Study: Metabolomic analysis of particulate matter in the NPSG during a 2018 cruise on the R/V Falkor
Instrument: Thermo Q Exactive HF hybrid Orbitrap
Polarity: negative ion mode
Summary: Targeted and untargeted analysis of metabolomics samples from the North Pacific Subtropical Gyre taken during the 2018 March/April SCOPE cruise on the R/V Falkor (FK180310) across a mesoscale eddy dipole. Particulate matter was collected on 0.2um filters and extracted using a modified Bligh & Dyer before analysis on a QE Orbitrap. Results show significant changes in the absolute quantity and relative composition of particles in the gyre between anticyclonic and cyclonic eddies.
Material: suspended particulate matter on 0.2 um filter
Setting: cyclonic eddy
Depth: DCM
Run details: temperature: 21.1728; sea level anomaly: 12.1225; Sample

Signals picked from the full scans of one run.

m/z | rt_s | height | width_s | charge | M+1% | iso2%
538.334 | 1282 | 2.9e5 | 16 | - | - | -
760.093 | 1282 | 2.7e5 | 9 | - | - | -
724.087 | 1282 | 2.7e5 | 8 | - | - | -
61.017 | 1282 | 2.4e5 | 13 | - | - | -
449.861 | 1282 | 2.3e5 | 18 | - | - | -
243.919 | 1282 | 1.8e5 | 8 | - | - | -
606.785 | 1282 | 1.8e5 | 11 | - | - | -
383.890 | 1282 | 1.6e5 | 13 | - | - | -
825.228 | 1283 | 6.2e5 | 22 | - | - | -
752.760 | 1283 | 5.2e5 | 14 | - | - | -
702.792 | 1283 | 4.5e5 | 13 | - | - | -
754.418 | 1283 | 4.1e5 | 21 | - | - | -
409.357 | 1283 | 3.5e5 | 34 | - | - | -
761.252 | 1283 | 3.1e5 | 31 | 2 | 96 | -
739.428 | 1283 | 3.0e5 | 9 | 3 | 200 | -
325.904 | 1283 | 2.9e5 | 11 | - | - | -
516.333 | 1283 | 2.4e5 | 10 | - | - | -
81.014 | 1283 | 2.4e5 | 14 | - | - | -
274.926 | 1283 | 2.3e5 | 5 | - | - | -
227.948 | 1283 | 1.7e5 | 9 | - | - | -
814.234 | 1283 | 1.7e5 | 6 | - | - | -
277.925 | 1283 | 6.1e5 | 13 | - | - | -
145.978 | 1283 | 5.8e5 | 37 | - | - | -
789.780 | 1283 | 3.8e5 | 19 | - | - | -
768.737 | 1283 | 3.2e5 | 38 | - | - | -
569.336 | 1283 | 3.0e5 | 11 | - | - | -
297.923 | 1283 | 2.7e5 | 26 | - | - | -
430.878 | 1283 | 2.1e5 | 4 | - | - | -
672.824 | 1283 | 1.9e5 | 7 | - | - | -
480.853 | 1284 | 6.8e5 | 49 | - | - | -
599.833 | 1284 | 6.4e5 | 11 | - | - | -
587.798 | 1284 | 6.1e5 | 19 | - | - | -
508.835 | 1284 | 5.4e5 | 15 | - | - | -
833.742 | 1284 | 4.7e5 | 18 | - | - | -
730.786 | 1284 | 4.1e5 | 13 | - | - | -
688.764 | 1284 | 3.8e5 | 6 | - | - | -
416.899 | 1284 | 3.7e5 | 39 | - | - | -
817.398 | 1284 | 3.4e5 | 11 | - | - | -
825.061 | 1284 | 3.2e5 | 10 | - | - | -
821.718 | 1284 | 2.9e5 | 8 | - | - | -
664.307 | 1284 | 2.8e5 | 9 | - | - | -
293.920 | 1284 | 2.8e5 | 11 | - | - | -
81.990 | 1284 | 2.8e5 | 18 | - | - | -
886.725 | 1284 | 2.8e5 | 18 | - | - | -
96.008 | 1284 | 2.7e5 | 19 | - | - | -
288.896 | 1284 | 2.7e5 | 36 | - | - | -
630.834 | 1284 | 2.5e5 | 40 | - | - | -
737.420 | 1284 | 2.5e5 | 4 | - | - | -
432.370 | 1284 | 2.3e5 | 8 | - | - | -
637.293 | 1284 | 2.1e5 | 4 | - | - | -
614.302 | 1284 | 2.1e5 | 6 | - | - | -
108.006 | 1284 | 1.9e5 | 15 | - | - | -
340.909 | 1284 | 1.9e5 | 10 | - | - | -
648.119 | 1285 | 5.4e5 | 12 | - | - | -
593.809 | 1285 | 4.9e5 | 13 | - | - | -
689.451 | 1285 | 4.8e5 | 15 | - | - | -
204.970 | 1285 | 4.6e5 | 54 | - | - | -
800.770 | 1285 | 4.1e5 | 11 | - | - | -
750.261 | 1285 | 2.7e5 | 6 | - | - | -
629.804 | 1285 | 2.5e5 | 11 | - | - | -
469.859 | 1285 | 2.0e5 | 5 | - | - | -
242.945 | 1285 | 2.0e5 | 6 | - | - | -
420.864 | 1286 | 6.8e5 | 34 | - | - | -
417.895 | 1286 | 6.7e5 | 11 | - | - | -
705.799 | 1286 | 6.6e5 | 26 | - | - | -
758.784 | 1286 | 5.3e5 | 8 | - | - | -
855.725 | 1286 | 4.2e5 | 12 | - | - | -
376.371 | 1286 | 3.2e5 | 9 | - | - | -
878.209 | 1286 | 2.9e5 | 16 | - | - | -
138.941 | 1286 | 2.8e5 | 21 | - | - | -
622.318 | 1286 | 2.8e5 | 43 | - | - | -
711.432 | 1286 | 2.4e5 | 7 | - | - | -
708.769 | 1286 | 2.4e5 | 19 | - | - | -
768.087 | 1286 | 2.1e5 | 8 | - | - | -
780.762 | 1287 | 6.8e5 | 19 | - | - | -
747.789 | 1287 | 6.8e5 | 19 | - | - | -
699.773 | 1287 | 5.8e5 | 18 | - | - | -
799.729 | 1287 | 5.6e5 | 24 | - | - | -
790.074 | 1287 | 5.2e5 | 11 | - | - | -
190.943 | 1287 | 5.0e5 | 42 | - | - | -
736.798 | 1287 | 4.8e5 | 25 | - | - | -
860.047 | 1287 | 4.6e5 | 12 | - | - | -
112.984 | 1287 | 4.2e5 | 7 | - | - | -
719.096 | 1287 | 4.2e5 | 18 | - | - | -
759.408 | 1287 | 3.5e5 | 8 | - | - | -
692.783 | 1287 | 2.8e5 | 19 | - | - | -
399.884 | 1287 | 2.7e5 | 9 | - | - | -
356.874 | 1287 | 2.5e5 | 37 | - | - | -
527.831 | 1287 | 2.4e5 | 5 | - | - | -
245.958 | 1288 | 5.8e5 | 13 | - | - | -
641.824 | 1288 | 5.2e5 | 4 | - | - | -
146.979 | 1288 | 4.0e5 | 28 | - | - | -
227.362 | 1288 | 3.5e5 | 11 | - | - | -
588.841 | 1288 | 2.4e5 | 8 | - | - | -
187.955 | 1288 | 2.1e5 | 10 | - | - | -
695.308 | 1288 | 1.7e5 | 9 | - | - | -
81.014 | 1288 | 1.6e5 | 4 | - | - | -
315.402 | 1289 | 5.5e5 | 13 | - | - | -
310.935 | 1289 | 5.0e5 | 20 | - | - | -
738.112 | 1289 | 4.8e5 | 14 | - | - | -
683.816 | 1289 | 4.0e5 | 29 | - | - | -
811.762 | 1289 | 3.8e5 | 29 | - | - | -
483.867 | 1289 | 3.6e5 | 12 | - | - | -
139.993 | 1289 | 3.5e5 | 16 | - | - | -
71.982 | 1289 | 3.2e5 | 10 | - | - | -
684.109 | 1289 | 3.2e5 | 22 | - | - | -
237.932 | 1289 | 2.7e5 | 61 | - | - | -
227.365 | 1289 | 2.7e5 | 14 | - | - | -
286.891 | 1289 | 2.4e5 | 16 | - | - | -
767.750 | 1290 | 5.1e5 | 6 | - | - | -
82.974 | 1290 | 2.3e5 | 7 | - | - | -
186.078 | 1290 | 2.3e5 | 4 | - | - | -
187.062 | 1291 | 5.3e5 | 7 | - | - | -
162.067 | 1291 | 4.7e5 | 7 | - | - | -
138.066 | 1291 | 4.2e5 | 7 | - | - | -
189.078 | 1291 | 4.0e5 | 8 | - | - | -
202.073 | 1291 | 3.5e5 | 4 | - | - | -
147.067 | 1291 | 3.4e5 | 22 | - | - | -
177.078 | 1291 | 3.3e5 | 17 | - | - | -
73.028 | 1291 | 2.8e5 | 34 | - | - | -
201.078 | 1291 | 2.7e5 | 4 | - | - | -
146.071 | 1291 | 2.2e5 | 4 | - | - | -
190.073 | 1291 | 2.0e5 | 6 | - | - | -
150.066 | 1292 | 6.3e5 | 5 | - | - | -
160.051 | 1292 | 6.1e5 | 6 | - | - | -
123.055 | 1292 | 5.8e5 | 9 | - | - | -
191.057 | 1292 | 5.7e5 | 6 | - | - | -
154.061 | 1292 | 3.6e5 | 5 | - | - | -
96.056 | 1292 | 2.1e5 | 8 | - | - | -
108.027 | 1292 | 1.5e5 | 5 | - | - | -
123.038 | 1292 | 1.4e5 | 6 | - | - | -
201.042 | 1292 | 1.2e5 | 5 | - | - | -
208.072 | 1292 | 1.0e5 | 5 | - | - | -
142.061 | 1292 | 9.9e4 | 5 | - | - | -
121.003 | 1293 | 3.5e5 | 6 | - | - | -
69.016 | 1293 | 2.8e5 | 5 | - | - | -
110.043 | 1293 | 2.3e5 | 6 | - | - | -
109.014 | 1293 | 1.5e5 | 6 | - | - | -
137.954 | 1293 | 1.5e5 | 4 | - | - | -
112.022 | 1293 | 1.1e5 | 5 | - | - | -
